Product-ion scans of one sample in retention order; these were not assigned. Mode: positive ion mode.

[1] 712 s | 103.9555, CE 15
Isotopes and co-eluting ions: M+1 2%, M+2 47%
* 50.916 90%
* 62.987 55%
* 66.004 38%
* 70.974 65%
* 73.889 60%
* 76.994 55%
* 82.867 38%
* 85.122 44%
* 86.015 38%
* 93.030 100%
* 95.084 65%
* 101.863 70%
* 102.027 38%

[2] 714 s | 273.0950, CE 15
* 84.057 33%
* 108.080 38%
* 120.081 72%
* 121.087 55%
* 132.083 50%
* 133.021 28%
* 142.082 36%
* 148.083 71%
* 151.049 29%
* 155.069 41%
* 160.074 74%
* 160.097 55%
* 162.080 50%
* 163.095 50%
* 165.088 40%
* 178.098 55%
* 187.096 38%
* 189.142 26%
* 190.097 33%
* 197.122 48%
* 199.028 50%
* 201.115 28%
* 213.063 47%
* 229.089 100%
* 231.138 38%
* 239.198 40%
* 246.162 26%
* 257.129 31%
* 273.097 26%

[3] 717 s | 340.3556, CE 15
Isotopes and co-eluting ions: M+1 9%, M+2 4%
* 88.077 32%
* 130.122 43%
* 136.073 21%
* 138.828 49%
* 148.957 46%
* 153.041 100%
* 163.198 44%
* 173.976 21%
* 175.052 43%
* 180.126 41%
* 190.091 29%
* 194.875 30%
* 195.088 63%
* 200.066 36%
* 201.864 23%
* 254.138 21%
* 267.148 26%
* 275.135 23%
* 280.157 29%
* 302.837 21%
* 340.360 21%

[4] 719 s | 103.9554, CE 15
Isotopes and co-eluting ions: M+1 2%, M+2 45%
* 50.036 36%
* 51.929 74%
* 53.053 100%
* 54.050 70%
* 56.917 86%
* 57.002 41%
* 59.977 37%
* 60.001 44%
* 61.039 35%
* 66.096 33%
* 66.943 44%
* 67.026 65%
* 67.088 74%
* 69.086 51%
* 70.069 44%
* 74.924 33%
* 76.983 33%
* 82.031 51%
* 83.892 55%
* 86.002 33%
* 89.060 77%
* 89.948 60%
* 92.914 37%
* 94.999 79%
* 95.964 49%
* 99.005 39%

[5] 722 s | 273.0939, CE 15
* 85.011 31%
* 109.067 100%
* 121.041 39%
* 135.080 31%
* 135.994 35%
* 136.113 57%
* 146.109 45%
* 157.077 84%
* 157.086 47%
* 161.075 76%
* 161.095 59%
* 175.043 39%
* 180.079 67%
* 180.089 43%
* 185.109 31%
* 187.051 51%
* 189.113 35%
* 201.048 57%
* 205.147 57%
* 213.095 63%
* 233.074 53%

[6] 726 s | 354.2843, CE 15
* 71.049 28%
* 103.074 76%
* 124.088 92%
* 133.103 100%
* 154.063 44%
* 161.086 30%
* 167.053 48%
* 182.093 38%
* 191.042 74%
* 195.062 44%
* 230.143 42%
* 266.994 42%
* 267.999 68%
* 283.177 72%
* 302.188 46%
* 307.045 62%
* 313.979 66%
* 321.137 36%
* 324.239 50%
* 331.767 64%
* 338.057 78%

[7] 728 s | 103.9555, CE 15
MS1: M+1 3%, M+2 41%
* 51.064 67%
* 53.956 20%
* 56.046 19%
* 56.940 77%
* 61.055 35%
* 71.098 54%
* 71.975 26%
* 72.921 19%
* 79.098 32%
* 87.059 28%
* 89.991 46%
* 92.921 23%
* 94.123 33%
* 97.068 19%
* 98.025 100%
* 98.121 31%

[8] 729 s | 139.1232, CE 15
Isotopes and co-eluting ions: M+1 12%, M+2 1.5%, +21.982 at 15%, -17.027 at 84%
* 51.050 33%
* 77.040 50%
* 121.076 100%
* 133.167 31%
* 139.127 56%

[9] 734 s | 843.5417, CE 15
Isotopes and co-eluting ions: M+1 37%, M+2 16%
* 90.977 8%
* 122.925 4%
* 301.785 5%
* 307.146 4%
* 326.779 6%
* 331.099 29%
* 333.110 5%
* 358.841 6%
* 436.308 12%
* 535.427 7%
* 536.299 4%
* 536.435 4%
* 553.605 4%
* 566.695 7%
* 567.741 5%
* 570.050 5%
* 572.754 4%
* 575.501 5%
* 578.309 7%
* 580.217 4%
* 580.507 11%
* 589.316 14%
* 592.497 5%
* 597.572 4%
* 603.389 4%
* 604.343 5%
* 618.769 4%
* 706.817 5%
* 714.609 8%
* 717.417 4%
* 717.590 4%
* 736.847 8%
* 738.128 10%
* 777.883 5%
* 800.646 5%
* 843.538 100%

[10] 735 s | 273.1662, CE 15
* 84.083 57%
* 135.082 56%
* 146.025 41%
* 148.084 54%
* 149.070 61%
* 155.142 70%
* 159.090 39%
* 160.107 56%
* 166.074 37%
* 173.089 44%
* 182.095 37%
* 189.062 51%
* 190.160 56%
* 193.110 51%
* 215.157 63%
* 217.082 46%
* 228.106 58%
* 229.075 37%
* 231.103 34%
* 234.103 63%
* 248.175 83%
* 254.094 46%
* 257.162 100%
* 259.181 63%
* 273.166 34%

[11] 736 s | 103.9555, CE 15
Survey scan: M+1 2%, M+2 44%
* 52.016 41%
* 52.956 34%
* 63.898 50%
* 74.032 36%
* 77.901 36%
* 82.086 100%
* 82.928 34%
* 88.085 41%
* 88.949 82%
* 88.974 41%
* 93.088 43%

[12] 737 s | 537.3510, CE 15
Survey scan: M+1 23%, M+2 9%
* 63.894 35%
* 111.080 29%
* 122.924 29%
* 147.067 51%
* 179.109 34%
* 191.111 29%
* 200.869 88%
* 212.201 31%
* 225.097 57%
* 239.098 29%
* 254.248 55%
* 266.022 74%
* 268.847 60%
* 274.100 51%
* 281.050 100%
* 282.273 31%
* 283.050 35%
* 283.268 91%
* 326.300 35%
* 327.986 63%
* 343.858 54%
* 370.713 35%
* 376.755 31%
* 378.841 58%
* 382.418 31%
* 395.360 35%
* 409.335 51%
* 410.654 35%
* 412.261 31%
* 449.298 26%
* 456.116 71%
* 466.350 29%
* 468.160 31%
* 513.804 28%
* 514.416 28%
* 517.959 26%

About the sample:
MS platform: Waters SYNAPT G2-S
